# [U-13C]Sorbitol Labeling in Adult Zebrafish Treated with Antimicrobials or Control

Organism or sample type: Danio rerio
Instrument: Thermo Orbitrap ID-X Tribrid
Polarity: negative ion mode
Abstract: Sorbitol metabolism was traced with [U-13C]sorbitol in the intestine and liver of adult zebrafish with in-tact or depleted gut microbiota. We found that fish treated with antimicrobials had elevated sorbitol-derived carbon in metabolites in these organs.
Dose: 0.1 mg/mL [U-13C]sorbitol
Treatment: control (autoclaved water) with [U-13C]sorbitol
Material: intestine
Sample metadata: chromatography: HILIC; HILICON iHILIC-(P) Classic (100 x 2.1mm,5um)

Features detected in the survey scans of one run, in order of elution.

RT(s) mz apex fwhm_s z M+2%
76 333.279 1.9e4 4 - -
76 229.054 1.6e4 3 - -
76 463.307 1.5e4 3 - -
76 96.969 1.5e4 2 - -
76 388.253 1.5e4 4 - -
76 629.458 1.4e4 3 - -
76 445.369 1.4e4 6 - -
76 82.060 1.4e4 4 - -
76 364.330 1.3e4 5 - -
76 70.312 1.2e4 5 - -
76 317.248 1.2e4 3 - -
76 441.322 1.0e4 6 - -
76 82.059 9.6e3 4 - -
76 344.190 9.5e3 2 - -
76 379.252 9.3e3 3 - -
76 339.254 8.8e3 4 - -
76 299.259 8.0e3 6 - -
76 253.145 7.9e3 3 - -
76 390.269 7.8e3 5 - -
76 70.816 7.5e3 4 - -
76 75.734 7.5e3 3 - -
76 261.026 6.9e3 10 - -
76 75.305 6.7e3 4 - -
76 361.236 5.4e3 4 - -
76 71.972 5.0e3 3 - -
77 363.210 6.0e4 3 1 25
77 461.291 5.9e4 5 1 -
77 295.264 4.5e4 4 1 -
77 413.291 4.3e4 4 1 -
77 415.307 4.3e4 5 1 -
77 315.254 3.7e4 5 - -
77 401.327 3.4e4 5 1 -
77 561.489 2.9e4 2 1 -
77 607.473 2.7e4 3 1 -
77 390.229 2.5e4 3 - -
77 563.504 2.3e4 4 - -
77 341.269 2.2e4 3 - -
77 373.296 1.9e4 5 - -
77 70.313 1.8e4 4 - -
77 537.489 1.8e4 3 - -
77 375.220 1.8e4 3 - -
77 205.159 1.7e4 8 - -
77 499.310 1.7e4 5 - -
77 435.275 1.6e4 4 - -
77 403.343 1.4e4 6 - -
77 391.225 1.4e4 5 - -
77 535.474 1.4e4 4 - -
77 437.267 1.4e4 3 - -
77 377.237 1.3e4 3 - -
77 565.520 1.3e4 3 - -
77 375.312 9.8e3 6 - -
77 365.225 9.6e3 3 - -
77 70.817 9.3e3 4 - -
77 82.313 9.0e3 4 - -
77 187.098 8.8e3 3 - -
77 75.305 8.8e3 3 - -
77 75.809 8.5e3 3 - -
77 75.808 8.0e3 4 - -
77 585.490 7.9e3 3 - -
77 229.196 7.7e3 3 - -
77 82.312 7.4e3 3 - -
77 151.043 6.4e3 4 - -
77 267.233 1.1e5 4 1 -
77 416.022 9.8e4 5 1 -
77 315.233 3.0e4 3 - -
77 437.291 2.9e4 4 - -
77 367.213 2.2e4 5 - -
77 69.809 2.0e4 4 - -
77 271.228 1.9e4 10 - -
77 356.267 1.8e4 4 - -
77 293.248 1.8e4 5 - -
77 396.348 1.5e4 5 - -
77 539.504 1.4e4 4 - -
77 605.408 1.4e4 8 - -
77 69.808 1.3e4 5 - -
77 335.260 1.1e4 3 - -
77 145.050 9.3e3 3 - -
77 332.190 9.1e3 2 - -
77 285.251 8.0e3 4 - -
77 75.452 7.5e3 3 - -
77 315.209 5.9e3 4 - -
78 173.424 2.2e4 3 - -
78 257.139 1.4e4 6 - -
78 354.175 1.3e4 5 - -
78 610.492 1.3e4 5 - -
78 559.474 1.1e4 3 - -
78 399.311 8.8e3 7 - -
78 351.220 8.4e3 5 - -
78 206.163 6.1e3 3 - -
78 251.201 1.4e4 6 - -
78 249.153 1.2e4 5 - -
78 403.307 1.1e4 6 - -
78 71.014 3.4e3 2 - -
78 473.218 5.6e4 6 1 -
78 195.139 4.3e4 3 1 -
78 278.221 2.3e4 4 - -
78 265.217 1.7e4 4 - -
78 511.473 1.4e4 3 - -
78 115.040 7.8e3 3 - -
78 443.338 7.6e3 5 - -
78 127.015 4.7e3 6 - -
78 88.004 3.7e3 4 - -
79 119.037 3.3e4 10 - -
79 269.212 1.5e4 6 - -
79 225.149 1.4e4 4 - -
79 295.228 1.3e4 4 - -
79 412.343 1.3e4 6 - -
79 343.227 1.0e4 5 - -
79 121.039 1.0e4 10 - -
79 333.280 7.8e3 4 - -
79 209.154 5.3e3 10 - -
79 327.182 5.2e3 5 - -
79 297.243 2.4e4 6 - -
79 325.202 1.5e4 4 - -
79 214.189 1.3e4 4 - -
79 317.212 1.1e4 6 - -
79 233.154 9.6e3 11 - -
79 255.124 7.8e3 6 - -
79 703.552 6.2e3 4 - -
79 677.535 5.0e3 4 - -
79 269.175 5.0e3 6 - -
80 195.139 4.3e4 2 - -
80 197.118 2.9e4 7 1 -
80 247.170 1.2e4 3 - -
80 384.185 9.0e3 4 - -
80 295.155 5.5e3 6 - -
80 285.170 4.7e3 8 - -
80 700.524 3.7e3 3 - -
80 864.576 9.4e4 7 - -
80 211.134 2.9e4 6 1 -
80 285.207 2.5e4 5 - -
80 319.228 1.2e4 5 - -
80 326.144 7.8e3 5 - -
80 351.138 6.4e3 6 - -
81 844.606 2.5e4 7 1 -
81 842.591 2.4e4 7 - -
81 454.227 1.9e4 4 1 -
81 892.607 1.5e4 6 1 -
81 424.216 1.3e4 7 1 -
81 335.111 7.8e3 5 - -
81 311.186 5.7e3 9 - -
81 376.180 5.0e3 5 - -
81 337.237 4.3e3 4 - -
81 838.560 3.9e4 7 - -
81 774.544 2.6e4 5 1 -
81 888.575 1.5e4 6 1 -
81 307.155 9.5e3 5 - -
81 809.517 7.1e3 5 - -
81 824.581 6.1e3 7 - -
81 776.523 6.0e3 5 - -
81 376.216 5.4e3 4 - -
81 790.539 8.3e4 5 1 17
81 746.513 5.0e4 6 1 -
81 865.579 4.8e4 6 1 -
81 764.522 3.2e4 5 1 -
81 378.232 2.5e4 4 - -
81 788.523 2.3e4 5 1 -
81 840.575 2.2e4 7 1 -
81 890.591 2.0e4 8 1 -
81 850.596 1.7e4 6 1 29
81 772.529 1.7e4 6 1 -
81 776.559 1.4e4 6 1 -
81 862.558 1.2e4 6 1 -
81 722.513 9.4e3 5 1 -
81 848.581 8.5e3 7 - -
81 876.612 6.9e3 5 - -
81 296.184 5.4e3 5 - -
82 816.576 6.3e4 6 1 -
82 818.591 6.2e4 7 1 16
82 909.549 3.1e4 5 1 -
82 297.170 2.5e4 6 1 -
82 748.528 2.1e4 5 1 -
82 881.518 2.0e4 5 1 -
82 766.539 1.9e4 5 1 16
82 786.508 1.7e4 5 1 -
82 193.159 1.6e4 5 - -
82 843.595 1.4e4 6 - -
82 832.513 7.8e3 4 - -
82 241.181 7.4e3 6 - -
82 450.232 6.8e3 6 - -
82 375.178 6.2e3 4 - -
82 830.592 5.9e3 5 - -
82 389.164 5.7e3 3 - -
82 395.132 5.5e3 5 - -
82 814.560 5.4e3 4 - -
82 878.592 4.9e3 7 - -
82 251.165 4.5e3 7 - -
82 716.524 4.4e3 5 - -
82 834.529 1.3e5 5 1 23
82 762.508 7.8e4 5 1 -
82 885.549 7.0e4 5 1 17
82 839.563 1.9e4 6 - -
82 806.498 1.5e4 5 1 -
82 742.539 1.3e4 5 1 -
82 400.180 1.2e4 5 - -
82 73.295 1.2e4 5 - -
82 792.576 1.2e4 6 1 -
82 738.508 1.1e4 4 1 -
82 555.273 1.0e4 5 - -
82 416.276 1.0e4 7 - -
82 810.529 8.7e3 5 1 -
82 720.497 7.7e3 5 1 -
82 374.200 7.5e3 5 - -
82 907.534 6.9e3 6 - -
82 207.139 6.4e3 4 - -
82 871.533 4.8e3 3 - -
82 432.205 4.6e3 4 - -
82 255.197 4.5e3 7 - -
82 621.416 4.5e3 5 - -
82 820.513 4.5e3 3 - -
82 119.031 4.4e3 5 - -
82 848.544 4.3e3 2 - -
82 361.238 3.4e3 5 - -
83 883.533 4.3e4 5 1 -
83 587.359 1.9e4 4 1 -
83 857.518 1.6e4 4 1 -
83 861.549 1.3e4 5 - -
83 808.513 1.2e4 5 - -
83 300.127 9.8e3 5 - -
83 73.294 9.3e3 6 - -
83 736.493 9.0e3 6 1 -
83 750.544 8.6e3 4 - -
83 294.169 7.9e3 3 - -
83 714.508 7.8e3 5 1 -
83 770.513 6.1e3 4 - -
83 635.453 5.5e3 5 - -
83 740.523 5.3e3 8 - -
83 793.556 5.1e3 3 - -
83 621.400 4.6e3 4 - -
83 287.150 4.4e3 5 - -
83 912.569 4.1e3 3 - -
83 760.492 4.1e3 4 - -
83 239.165 4.0e3 5 - -
83 291.135 7.2e4 5 - -
83 329.152 4.4e4 4 1 24
83 286.202 3.6e4 5 1 -
83 220.146 3.3e4 5 - -
83 351.156 2.7e4 5 1 -
83 269.139 1.1e4 8 - -
83 197.154 9.3e3 9 - -
83 855.503 8.4e3 5 - -
83 358.235 6.5e3 5 - -
83 396.185 5.3e3 5 - -
84 356.172 8.3e4 5 1 -
84 318.228 1.4e4 5 - -
84 786.529 1.2e4 6 1 -
84 833.518 9.6e3 5 - -
84 527.304 7.9e3 5 - -
84 788.545 7.2e3 4 - -
84 302.143 6.0e3 5 - -
84 407.169 4.7e3 7 - -
84 211.170 4.5e3 5 - -
84 301.165 4.5e3 9 - -
84 372.185 4.1e3 9 - -
84 484.276 4.0e3 3 - -
84 348.185 8.6e3 6 1 -
84 227.165 7.5e3 6 - -
84 351.192 5.9e3 5 - -
84 115.040 4.2e3 6 - -
84 309.193 4.2e3 3 - -
84 406.203 3.9e3 4 - -
84 226.181 3.8e3 3 - -
84 257.212 3.5e3 2 - -
84 468.243 3.4e3 4 - -
85 445.230 3.0e4 5 1 -
85 385.209 1.9e4 6 - -
85 370.169 1.3e4 7 1 37
85 292.138 1.0e4 5 - -
85 448.205 9.4e3 4 - -
85 330.182 5.4e3 4 - -
85 422.258 3.9e3 3 - -
85 341.152 3.6e3 5 - -
85 262.111 3.5e3 4 - -
85 213.149 2.1e4 5 - -
85 483.273 1.7e4 5 - -
85 513.289 1.2e4 5 - -
85 275.143 8.5e3 5 - -
85 301.627 6.6e3 5 - -
85 407.179 5.5e3 4 - -
85 331.176 4.4e3 6 - -
85 498.191 3.6e3 3 - -
85 404.204 1.5e4 5 - -
85 298.111 1.3e4 6 - -
85 335.164 8.0e3 6 - -
85 210.077 7.0e3 5 - -
85 243.196 6.4e3 5 - -
85 422.230 4.6e3 5 - -
85 518.304 3.9e3 4 - -
85 289.166 3.6e3 6 - -
85 248.973 3.5e3 4 - -
86 244.137 2.2e4 5 - -
86 388.245 2.0e4 5 1 -
86 228.070 1.5e4 5 - -
86 517.311 1.3e4 6 - -
86 362.291 9.2e3 4 - -
86 253.111 8.5e3 3 - -
86 418.256 6.8e3 5 - -
86 799.597 5.7e3 4 - -
86 346.133 5.2e3 6 - -
86 335.223 4.0e3 6 - -
86 308.027 4.6e4 5 - -
86 344.182 2.2e4 5 - -
86 438.224 8.3e3 5 - -
86 346.169 7.3e3 6 - -
86 378.195 6.2e3 9 - -
86 258.171 5.5e3 4 - -
86 514.293 4.3e3 5 - -
87 88.004 4.8e3 4 - -
87 761.582 4.1e4 5 1 -
87 376.143 3.7e4 6 - -
87 404.240 1.5e4 6 - -
87 501.290 3.7e3 2 - -
88 481.236 5.4e4 4 1 -
88 215.103 1.7e4 4 - -
88 253.144 1.4e4 5 - -
88 307.166 1.4e4 6 - -
88 183.139 1.0e4 8 - -
88 422.196 9.9e3 2 - -
88 191.107 9.1e3 4 - -
88 275.124 8.8e3 4 - -
88 424.209 6.6e3 1 - -
88 272.097 5.0e3 2 - -
88 243.009 4.5e3 3 - -
88 374.230 4.0e4 6 1 -
88 199.134 3.1e4 4 - -
88 779.592 2.7e4 4 1 -
88 251.150 2.7e4 4 - -
88 360.214 2.0e4 6 - -
88 390.225 1.5e4 3 - -
88 445.266 1.2e4 4 - -
88 229.180 1.1e4 3 - -
88 259.155 1.1e4 5 - -
88 483.252 6.3e3 2 - -
88 207.105 5.8e3 4 - -
89 465.199 3.7e4 3 - -
89 344.153 2.6e4 3 - -
89 455.220 2.2e4 3 - -
89 427.180 1.9e4 4 - -
89 245.150 1.7e4 3 - -
89 461.263 1.2e4 4 - -
89 169.123 1.2e4 4 - -
89 213.015 1.1e4 4 - -
89 440.211 9.9e3 9 - -
89 235.108 9.8e3 5 - -
89 259.118 8.4e3 8 - -
89 248.096 6.2e4 2 - -
89 201.113 4.5e4 5 1 -
89 433.236 4.0e4 3 1 -
89 388.180 3.9e4 3 1 -
89 405.178 3.4e4 3 - -
89 435.251 3.3e4 3 1 -
89 201.124 2.9e4 4 - -
89 217.144 2.9e4 4 - -
89 187.134 2.8e4 3 - -
89 381.192 2.1e4 3 - -
89 393.241 1.9e4 3 - -
89 468.173 1.9e4 3 - -
89 394.227 1.9e4 3 - -
89 423.289 1.8e4 3 - -
89 362.193 1.7e4 3 - -
89 229.144 1.6e4 4 - -
89 202.079 1.6e4 7 - -
89 351.218 1.6e4 3 - -
89 386.164 1.5e4 3 - -
89 215.092 1.2e4 5 - -
89 428.251 1.2e4 4 - -
89 221.082 9.8e3 3 - -
89 356.255 9.7e3 3 - -
89 543.300 9.4e3 2 - -
89 362.175 9.4e3 5 - -
89 602.346 9.1e3 3 - -
89 373.151 9.0e3 3 - -
89 273.170 8.4e3 5 - -
89 488.273 8.3e3 3 - -
89 399.261 8.2e3 3 - -
89 377.147 7.9e3 7 - -
89 283.191 7.7e3 3 - -
89 376.209 7.6e3 4 - -
89 141.092 7.0e3 5 - -
89 342.138 6.1e3 3 - -
90 409.236 9.6e4 3 1 -
90 242.176 9.3e4 3 1 17
90 529.284 9.1e4 3 1 45
90 159.102 7.2e4 3 - -
90 177.092 6.9e4 2 1 -
90 241.144 6.9e4 3 1 -
90 466.330 6.8e4 3 1 -
90 185.118 6.3e4 3 - -
90 626.346 6.2e4 3 1 -
90 462.299 6.2e4 3 1 -
90 438.299 5.0e4 3 1 -
90 466.294 4.8e4 3 1 -
90 362.164 4.6e4 2 1 -
90 314.208 4.5e4 5 1 -
90 364.180 4.4e4 3 1 -
90 183.102 4.4e4 3 - -
90 540.367 3.7e4 3 1 -
90 599.320 3.7e4 3 1 -
90 357.214 3.6e4 3 - -
90 175.097 3.2e4 4 - -
